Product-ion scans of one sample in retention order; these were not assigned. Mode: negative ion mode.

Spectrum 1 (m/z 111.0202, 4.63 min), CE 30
(41.999 : 44)
(53.531 : 16)
(70.743 : 15)
(111.020 : 100)

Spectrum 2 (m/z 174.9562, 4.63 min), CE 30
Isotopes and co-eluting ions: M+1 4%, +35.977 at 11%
(44.998 : 18)
(85.030 : 2)
(99.926 : 2)
(112.049 : 7)
(118.966 : 7)
(130.023 : 2)
(130.059 : 9)
(146.962 : 100)
(155.947 : 2)
(156.944 : 3)
(174.956 : 10)

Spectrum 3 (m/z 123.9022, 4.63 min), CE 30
(91.532 : 8)
(94.031 : 9)
(123.903 : 100)

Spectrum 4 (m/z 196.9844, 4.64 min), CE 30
(50.902 : 9)
(130.993 : 13)
(155.895 : 9)
(177.896 : 41)
(178.893 : 100)
(196.984 : 49)

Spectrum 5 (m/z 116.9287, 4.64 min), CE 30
(73.030 : 1)
(99.926 : 2)
(116.929 : 100)

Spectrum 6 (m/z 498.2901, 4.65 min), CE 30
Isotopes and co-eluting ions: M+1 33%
(53.850 : 7)
(67.329 : 7)
(90.712 : 7)
(256.319 : 8)
(498.290 : 100)

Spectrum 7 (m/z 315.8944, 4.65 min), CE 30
(53.787 : 11)
(54.394 : 13)
(81.153 : 12)
(90.390 : 12)
(101.441 : 14)
(116.929 : 100)
(124.814 : 12)
(180.396 : 13)
(252.086 : 14)

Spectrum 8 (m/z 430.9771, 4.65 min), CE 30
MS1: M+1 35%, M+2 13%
(116.929 : 100)
(117.929 : 5)
(121.962 : 2)
(149.047 : 3)
(194.906 : 29)
(308.992 : 15)
(383.929 : 5)

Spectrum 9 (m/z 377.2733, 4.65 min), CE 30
(53.836 : 97)
(98.587 : 97)
(106.088 : 97)
(116.929 : 96)
(136.448 : 89)
(149.326 : 100)
(199.553 : 86)

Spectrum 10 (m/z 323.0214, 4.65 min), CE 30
(93.294 : 100)
(108.482 : 79)
(122.489 : 81)
(166.407 : 76)
(178.235 : 84)
(275.569 : 93)

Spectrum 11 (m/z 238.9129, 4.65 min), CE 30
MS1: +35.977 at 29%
(80.062 : 37)
(98.025 : 36)
(175.028 : 44)
(194.906 : 100)
(210.946 : 36)
(218.777 : 37)

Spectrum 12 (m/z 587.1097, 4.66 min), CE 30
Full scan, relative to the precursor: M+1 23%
(124.373 : 58)
(363.065 : 100)
(407.053 : 76)
(412.657 : 62)

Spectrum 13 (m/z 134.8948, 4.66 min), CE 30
(134.048 : 4)
(134.867 : 7)
(134.895 : 100)
(134.938 : 1)
(135.031 : 1)
(135.045 : 1)

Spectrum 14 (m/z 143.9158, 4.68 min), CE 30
(54.428 : 5)
(58.247 : 6)
(75.574 : 6)
(99.926 : 100)
(103.290 : 6)
(143.915 : 29)

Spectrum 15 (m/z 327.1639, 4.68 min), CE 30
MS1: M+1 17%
(60.550 : 15)
(99.757 : 15)
(239.638 : 13)
(293.365 : 15)
(311.257 : 15)
(327.166 : 100)

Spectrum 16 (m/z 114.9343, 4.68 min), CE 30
(41.827 : 4)
(43.397 : 3)
(45.854 : 4)
(47.127 : 4)
(49.264 : 4)
(71.014 : 4)
(114.934 : 100)

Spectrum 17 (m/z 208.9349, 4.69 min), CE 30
(49.149 : 100)
(72.856 : 77)

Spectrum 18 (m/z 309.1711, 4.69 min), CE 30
(209.155 : 11)
(219.176 : 14)
(244.941 : 11)
(246.956 : 81)
(247.958 : 16)
(261.941 : 14)
(262.951 : 47)
(264.967 : 28)
(272.973 : 36)
(279.954 : 100)
(280.955 : 14)
(290.983 : 57)
(291.986 : 18)
(309.171 : 12)

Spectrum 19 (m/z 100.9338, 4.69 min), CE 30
(44.947 : 3)
(57.035 : 6)
(59.014 : 6)
(73.030 : 16)
(100.934 : 100)

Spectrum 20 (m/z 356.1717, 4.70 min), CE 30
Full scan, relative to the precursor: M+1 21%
(61.988 : 100)
(104.500 : 85)
(117.092 : 82)
(167.175 : 81)
(255.361 : 85)

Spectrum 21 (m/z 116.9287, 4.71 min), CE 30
(73.030 : 1)
(99.926 : 2)
(116.929 : 100)

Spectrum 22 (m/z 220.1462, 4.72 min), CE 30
(50.306 : 9)
(59.081 : 8)
(126.256 : 8)
(193.198 : 8)
(220.147 : 100)

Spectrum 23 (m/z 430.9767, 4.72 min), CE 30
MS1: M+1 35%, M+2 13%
(54.985 : 3)
(55.968 : 3)
(116.929 : 100)
(117.929 : 6)
(174.186 : 3)
(178.912 : 6)
(194.906 : 29)
(195.907 : 4)
(220.903 : 3)
(279.954 : 3)
(308.992 : 15)
(309.993 : 5)
(383.930 : 5)
(413.187 : 3)

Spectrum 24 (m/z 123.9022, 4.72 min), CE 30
(50.111 : 7)
(50.413 : 9)
(57.331 : 7)
(72.584 : 7)
(93.248 : 7)
(94.030 : 11)
(123.902 : 100)

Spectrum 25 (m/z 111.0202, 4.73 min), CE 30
(41.967 : 13)
(41.999 : 47)
(71.096 : 14)
(111.020 : 100)

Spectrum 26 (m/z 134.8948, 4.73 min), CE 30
(134.047 : 4)
(134.867 : 7)
(134.895 : 100)
(134.922 : 1)
(135.032 : 1)
(135.046 : 1)

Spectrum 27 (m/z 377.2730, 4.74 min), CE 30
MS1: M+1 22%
(77.973 : 48)
(116.929 : 100)
(372.269 : 54)
(374.003 : 49)

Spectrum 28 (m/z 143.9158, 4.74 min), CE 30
(66.076 : 6)
(99.926 : 100)
(143.916 : 27)

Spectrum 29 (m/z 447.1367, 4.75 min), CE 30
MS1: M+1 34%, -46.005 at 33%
(186.058 : 28)
(262.120 : 33)
(269.035 : 100)
(426.512 : 33)

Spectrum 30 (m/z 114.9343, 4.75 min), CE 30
(41.824 : 4)
(45.580 : 3)
(56.584 : 3)
(73.430 : 3)
(101.714 : 3)
(114.934 : 100)

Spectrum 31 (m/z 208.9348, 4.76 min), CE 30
(76.970 : 100)
(77.893 : 41)
(191.058 : 82)

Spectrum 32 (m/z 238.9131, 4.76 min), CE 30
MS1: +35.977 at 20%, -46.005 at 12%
(72.656 : 39)
(116.929 : 49)
(167.747 : 34)
(194.906 : 100)

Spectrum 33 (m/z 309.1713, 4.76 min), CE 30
(99.009 : 16)
(100.934 : 12)
(210.103 : 11)
(244.943 : 12)
(246.956 : 72)
(251.923 : 11)
(262.951 : 48)
(264.967 : 32)
(272.972 : 28)
(279.953 : 100)
(280.957 : 11)
(290.981 : 55)
(291.990 : 18)
(309.175 : 12)

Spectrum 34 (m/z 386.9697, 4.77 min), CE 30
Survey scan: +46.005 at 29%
(54.866 : 36)
(62.881 : 38)
(67.637 : 37)
(105.442 : 35)
(116.929 : 100)
(148.382 : 35)
(170.442 : 35)

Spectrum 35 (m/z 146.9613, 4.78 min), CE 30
(40.756 : 63)
(47.395 : 59)
(54.613 : 66)
(62.323 : 63)
(62.591 : 59)
(95.786 : 58)
(102.934 : 72)
(118.967 : 100)

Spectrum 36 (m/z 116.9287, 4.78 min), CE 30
(73.030 : 1)
(99.926 : 2)
(116.929 : 100)

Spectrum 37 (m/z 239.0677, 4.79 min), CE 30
(90.005 : 8)
(189.234 : 8)
(194.906 : 15)
(239.068 : 100)

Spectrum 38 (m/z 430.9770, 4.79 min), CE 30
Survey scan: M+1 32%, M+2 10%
(60.935 : 2)
(69.878 : 2)
(103.879 : 2)
(116.929 : 100)
(117.929 : 6)
(162.916 : 2)
(178.911 : 6)
(194.906 : 33)
(195.906 : 4)
(220.903 : 3)
(290.983 : 3)
(308.993 : 19)
(383.930 : 4)
(413.182 : 5)

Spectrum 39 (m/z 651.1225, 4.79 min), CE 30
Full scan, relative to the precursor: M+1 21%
(76.980 : 62)
(387.062 : 94)
(407.069 : 87)
(415.928 : 57)
(427.078 : 100)
(447.080 : 90)
(504.560 : 61)
(512.878 : 59)
(530.016 : 72)

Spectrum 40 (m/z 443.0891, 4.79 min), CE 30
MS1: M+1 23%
(51.920 : 87)
(83.421 : 90)
(95.956 : 100)
(112.571 : 91)

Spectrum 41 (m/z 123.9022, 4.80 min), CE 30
(94.030 : 9)
(123.902 : 100)

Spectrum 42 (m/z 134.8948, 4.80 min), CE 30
(99.926 : 1)
(134.895 : 100)

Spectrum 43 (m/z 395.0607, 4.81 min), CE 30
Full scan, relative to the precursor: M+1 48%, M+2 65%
(72.097 : 72)
(72.103 : 67)
(78.358 : 75)
(116.928 : 100)

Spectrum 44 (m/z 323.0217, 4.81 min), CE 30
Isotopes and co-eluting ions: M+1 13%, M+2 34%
(77.619 : 89)
(103.805 : 85)
(132.437 : 92)
(180.708 : 76)
(203.404 : 80)
(205.613 : 89)
(253.889 : 100)
(270.354 : 79)

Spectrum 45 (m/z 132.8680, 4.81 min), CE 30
(63.021 : 19)
(115.921 : 48)
(132.868 : 100)

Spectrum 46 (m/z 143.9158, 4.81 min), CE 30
(45.485 : 8)
(66.714 : 7)
(72.694 : 7)
(97.574 : 7)
(99.926 : 100)
(100.441 : 6)
(143.916 : 23)

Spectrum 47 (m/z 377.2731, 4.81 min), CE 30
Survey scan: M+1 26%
(96.027 : 57)
(101.062 : 53)
(116.929 : 100)
(174.156 : 58)

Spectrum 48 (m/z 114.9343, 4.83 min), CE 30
(55.035 : 3)
(84.545 : 3)
(102.160 : 4)
(110.627 : 4)
(114.934 : 100)

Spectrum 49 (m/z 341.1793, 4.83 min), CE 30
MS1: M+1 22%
(59.900 : 12)
(139.911 : 10)
(155.141 : 11)
(255.180 : 10)
(341.180 : 100)

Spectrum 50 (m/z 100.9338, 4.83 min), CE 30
(57.035 : 6)
(57.963 : 3)
(59.014 : 6)
(73.030 : 13)
(100.934 : 100)

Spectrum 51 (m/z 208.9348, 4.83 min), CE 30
(47.006 : 39)
(76.970 : 51)
(160.888 : 38)
(191.057 : 100)
(198.783 : 42)

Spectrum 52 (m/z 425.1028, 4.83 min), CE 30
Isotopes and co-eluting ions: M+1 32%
(116.288 : 17)
(300.859 : 17)
(381.116 : 100)
(425.106 : 45)

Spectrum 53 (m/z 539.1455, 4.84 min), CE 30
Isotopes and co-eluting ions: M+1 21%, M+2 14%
(80.966 : 52)
(129.128 : 59)
(211.813 : 41)
(213.095 : 100)
(217.091 : 76)
(274.885 : 64)
(310.927 : 48)
(351.256 : 87)

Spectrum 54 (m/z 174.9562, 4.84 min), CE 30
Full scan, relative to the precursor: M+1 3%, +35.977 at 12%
(44.998 : 27)
(101.017 : 6)
(109.852 : 6)
(112.049 : 6)
(118.967 : 11)
(130.059 : 10)
(146.962 : 100)
(156.945 : 6)
(174.957 : 7)

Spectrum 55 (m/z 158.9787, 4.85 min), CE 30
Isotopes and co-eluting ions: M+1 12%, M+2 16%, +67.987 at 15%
(40.889 : 16)
(47.878 : 16)
(54.478 : 18)
(54.694 : 16)
(65.252 : 16)
(79.468 : 16)
(87.980 : 17)
(91.696 : 15)
(103.585 : 19)
(106.235 : 18)
(114.989 : 29)
(130.984 : 100)

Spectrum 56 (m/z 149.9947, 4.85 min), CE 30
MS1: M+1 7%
(41.999 : 100)
(106.005 : 38)
(107.903 : 38)
(149.993 : 70)

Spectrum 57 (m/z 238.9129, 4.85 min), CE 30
(62.911 : 29)
(116.929 : 82)
(194.906 : 100)

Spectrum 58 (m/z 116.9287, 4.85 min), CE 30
(73.030 : 1)
(99.926 : 2)
(116.929 : 100)

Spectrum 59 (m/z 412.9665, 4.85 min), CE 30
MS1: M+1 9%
(100.060 : 100)
(201.933 : 87)
(218.196 : 83)
(287.694 : 80)

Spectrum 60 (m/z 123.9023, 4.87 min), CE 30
(74.015 : 7)
(94.031 : 9)
(123.902 : 100)

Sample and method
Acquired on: Thermo Orbitrap Exploris 120
Study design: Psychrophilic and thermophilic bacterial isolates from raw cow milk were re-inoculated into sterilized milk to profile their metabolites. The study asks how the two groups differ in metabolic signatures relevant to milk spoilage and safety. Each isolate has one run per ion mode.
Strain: isolate D73
Method: negative ion mode
Treatment: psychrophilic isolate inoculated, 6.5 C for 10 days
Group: psychrophile
Material: sterilized milk culture
Dataset: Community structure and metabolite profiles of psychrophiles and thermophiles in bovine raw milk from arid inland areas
